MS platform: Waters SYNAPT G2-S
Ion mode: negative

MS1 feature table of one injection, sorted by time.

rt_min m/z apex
0.79 245.114 1.2e3
0.79 202.072 1.1e3
0.79 71.014 1.0e3
0.79 229.084 9.6e2
0.79 313.150 8.9e2
0.80 305.070 5.0e3
0.80 343.162 4.4e3
0.80 269.125 2.8e3
0.80 292.058 2.5e3
0.80 307.087 2.3e3
0.80 142.051 2.2e3
0.80 272.125 2.2e3
0.80 309.109 2.0e3
0.80 277.059 1.9e3
0.80 171.078 1.9e3
0.80 244.130 1.6e3
0.80 330.998 1.2e3
0.80 160.062 1.2e3
0.80 215.053 1.2e3
0.80 433.113 9.8e2
0.82 257.075 7.5e3
0.82 265.047 4.0e3
0.82 168.028 3.9e3
0.82 301.058 3.9e3
0.82 281.087 3.3e3
0.82 131.047 2.9e3
0.82 327.063 2.7e3
0.82 130.051 2.6e3
0.82 245.076 2.2e3
0.82 299.069 2.0e3
0.82 212.002 1.7e3
0.82 321.105 1.7e3
0.82 74.025 1.6e3
0.82 267.097 1.4e3
0.82 185.094 1.2e3
0.82 159.078 1.2e3
0.84 104.036 5.5e3
0.84 285.119 4.6e3
0.84 307.138 4.2e3
0.84 241.117 3.6e3
0.84 299.137 3.4e3
0.84 267.132 2.7e3
0.84 227.102 2.6e3
0.84 298.139 2.6e3
0.84 88.041 2.5e3
0.84 326.180 2.4e3
0.84 284.124 2.3e3
0.84 226.070 2.3e3
0.84 137.036 2.2e3
0.84 111.020 2.1e3
0.84 263.069 1.5e3
0.84 273.086 1.4e3
0.84 93.046 1.1e3
0.85 298.175 6.0e3
0.85 334.050 4.8e3
0.85 266.062 3.2e3
0.85 186.039 2.8e3
0.85 114.056 2.6e3
0.85 191.995 2.2e3
0.85 350.023 2.0e3
0.85 156.028 2.0e3
0.85 172.024 1.4e3
0.85 405.123 1.2e3
0.85 282.143 1.2e3
0.85 314.145 1.1e3
0.85 421.094 9.3e2
0.87 157.012 7.3e3
0.87 292.986 2.5e3
0.87 224.999 1.7e3
0.87 402.037 1.4e3
0.87 253.117 1.3e3
0.87 418.010 1.3e3
0.87 136.052 1.0e3
0.87 308.960 9.4e2
0.87 292.003 9.2e2
0.87 364.060 9.2e2
0.87 318.017 8.6e2
0.89 287.104 6.4e3
0.89 284.159 5.9e3
0.89 255.133 5.5e3
0.89 320.034 5.3e3
0.89 252.047 2.9e3
0.89 248.054 2.4e3
0.89 222.050 2.4e3
0.89 388.021 2.4e3
0.89 336.008 2.2e3
0.89 293.123 2.0e3
0.89 352.005 1.8e3
0.89 218.023 1.6e3
0.89 403.994 1.6e3
0.89 312.165 1.6e3
0.89 270.036 1.4e3
0.89 260.005 1.1e3
0.89 128.960 1.1e3
0.89 284.019 1.0e3
0.89 456.008 9.7e2
0.89 391.106 9.0e2
0.89 419.969 8.9e2
0.91 264.934 6.3e3
0.91 332.922 5.9e3
